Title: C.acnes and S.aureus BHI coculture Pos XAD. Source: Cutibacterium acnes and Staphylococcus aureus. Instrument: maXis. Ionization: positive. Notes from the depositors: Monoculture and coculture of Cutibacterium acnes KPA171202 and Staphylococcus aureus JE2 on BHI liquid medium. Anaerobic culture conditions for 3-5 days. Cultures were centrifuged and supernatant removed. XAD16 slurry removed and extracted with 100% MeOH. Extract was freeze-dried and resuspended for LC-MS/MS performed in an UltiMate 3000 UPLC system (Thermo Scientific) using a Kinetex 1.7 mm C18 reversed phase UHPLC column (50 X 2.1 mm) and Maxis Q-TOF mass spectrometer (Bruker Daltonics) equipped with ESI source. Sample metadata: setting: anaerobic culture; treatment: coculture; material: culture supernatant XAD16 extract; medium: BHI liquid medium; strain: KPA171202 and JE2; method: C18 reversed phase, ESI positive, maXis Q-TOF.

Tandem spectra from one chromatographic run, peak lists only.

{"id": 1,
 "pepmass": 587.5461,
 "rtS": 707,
 "mass": [283.0161, 330.1191, 383.0150, 442.0536, 459.0931, 519.2601, 587.5510],
 "intensity": [5, 6, 6, 5, 5, 6, 100]}

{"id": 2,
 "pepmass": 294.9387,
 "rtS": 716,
 "mass": [137.0685, 158.9633, 193.1396, 194.0838, 221.1624, 247.1433, 248.1458, 249.1590, 250.1646, 254.2945],
 "intensity": [16, 7, 5, 6, 7, 9, 7, 100, 9, 6]}

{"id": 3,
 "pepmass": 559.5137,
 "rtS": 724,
 "mass": [107.9657, 158.0233, 173.0930, 185.8964, 373.0096, 540.2674, 557.2433],
 "intensity": [83, 100, 74, 72, 75, 76, 73]}

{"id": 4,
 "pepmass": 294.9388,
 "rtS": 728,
 "mass": [125.0701, 158.9646, 162.0496, 164.9926, 221.1637, 233.0157, 248.1420, 249.1575, 250.1631, 253.0847],
 "intensity": [15, 11, 9, 23, 29, 11, 11, 100, 11, 9]}

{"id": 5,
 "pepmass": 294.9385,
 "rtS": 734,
 "mass": [125.0705, 131.0070, 137.0711, 158.9644, 164.9951, 221.1382, 221.1629, 248.1470, 249.1571, 250.1645],
 "intensity": [7, 6, 11, 16, 13, 7, 14, 6, 100, 17]}

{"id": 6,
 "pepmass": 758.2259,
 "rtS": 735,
 "mass": [167.0545, 225.0401, 239.0958, 299.0615, 300.0599, 355.0721, 359.0285, 360.0247, 361.0242, 415.0385],
 "intensity": [53, 43, 58, 100, 35, 36, 79, 30, 26, 34]}

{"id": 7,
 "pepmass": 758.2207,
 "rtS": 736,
 "mass": [167.0546, 225.0414, 239.0940, 281.0507, 299.0602, 300.0628, 355.0688, 359.0280, 360.0296, 415.0366],
 "intensity": [38, 22, 45, 18, 100, 17, 28, 51, 18, 18]}

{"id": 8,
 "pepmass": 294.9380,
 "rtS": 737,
 "mass": [125.0683, 137.0715, 158.9668, 164.9938, 221.1646, 248.1516, 249.1571, 251.0322, 251.1676, 254.2840],
 "intensity": [14, 17, 14, 24, 22, 13, 100, 14, 13, 16]}

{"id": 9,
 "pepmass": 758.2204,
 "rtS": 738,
 "mass": [167.0537, 225.0405, 239.0933, 299.0603, 300.0606, 355.0683, 359.0267, 360.0278, 415.0346, 429.0859],
 "intensity": [50, 31, 41, 100, 19, 26, 56, 18, 25, 18]}

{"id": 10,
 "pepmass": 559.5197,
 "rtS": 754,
 "mass": [213.0000, 216.9956, 219.0252, 232.0527, 286.9785, 289.1410, 299.1164, 421.1822, 518.9633, 559.5182],
 "intensity": [5, 6, 5, 5, 6, 4, 6, 5, 5, 100]}

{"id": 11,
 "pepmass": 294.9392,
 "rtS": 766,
 "mass": [158.9666, 216.0090, 221.1635, 227.0845, 248.1449, 249.1584, 250.1655, 251.0281, 293.1382, 293.2021],
 "intensity": [18, 9, 24, 7, 12, 100, 12, 20, 7, 8]}

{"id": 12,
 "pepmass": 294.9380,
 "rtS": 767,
 "mass": [125.0696, 158.9643, 164.9948, 216.0098, 221.1628, 231.0030, 248.1451, 249.1605, 250.1613, 293.1322],
 "intensity": [9, 9, 12, 9, 16, 8, 10, 100, 12, 12]}

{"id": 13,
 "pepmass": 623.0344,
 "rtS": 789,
 "mass": [331.9510, 393.9716, 415.9728, 455.9855, 475.9958, 477.9873, 540.0069, 541.0095, 558.0123, 623.0323],
 "intensity": [14, 19, 13, 16, 19, 37, 90, 13, 36, 100]}

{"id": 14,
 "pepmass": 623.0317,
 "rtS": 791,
 "mass": [289.9433, 393.9698, 413.9753, 415.9737, 455.9872, 475.9949, 477.9901, 540.0065, 558.0165, 623.0333],
 "intensity": [9, 21, 13, 11, 14, 20, 33, 93, 31, 100]}

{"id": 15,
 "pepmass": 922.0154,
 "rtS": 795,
 "mass": [120.0796, 186.0754, 229.1576, 245.1094, 622.0234, 622.9337, 728.7139, 742.6251, 754.6585, 922.0102],
 "intensity": [6, 12, 7, 7, 6, 6, 7, 6, 6, 100]}

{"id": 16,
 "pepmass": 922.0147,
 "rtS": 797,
 "mass": [197.0439, 229.1524, 233.9469, 274.0914, 350.1657, 622.0263, 624.4748, 723.2883, 907.3920, 922.0115],
 "intensity": [9, 12, 8, 20, 7, 17, 7, 9, 7, 100]}

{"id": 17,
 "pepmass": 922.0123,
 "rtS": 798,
 "mass": [101.0708, 185.0935, 274.0880, 366.1227, 622.0287, 668.1266, 677.9816, 706.0527, 789.9832, 922.0116],
 "intensity": [11, 9, 11, 6, 23, 6, 8, 7, 10, 100]}

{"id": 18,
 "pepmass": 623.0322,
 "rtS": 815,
 "mass": [331.9516, 393.9697, 413.9768, 415.9722, 455.9878, 475.9935, 477.9900, 540.0065, 558.0167, 623.0322],
 "intensity": [11, 19, 13, 12, 17, 18, 38, 91, 30, 100]}

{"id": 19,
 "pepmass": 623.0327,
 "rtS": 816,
 "mass": [393.9691, 413.9783, 415.9727, 455.9853, 475.9940, 477.9898, 540.0060, 541.0073, 558.0167, 623.0320],
 "intensity": [23, 15, 13, 22, 22, 41, 100, 14, 36, 95]}

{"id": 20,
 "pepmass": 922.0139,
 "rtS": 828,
 "mass": [173.1373, 204.0847, 229.1577, 244.1328, 545.9780, 565.7853, 611.7623, 790.0011, 922.0136],
 "intensity": [3, 3, 4, 3, 5, 3, 3, 6, 100]}
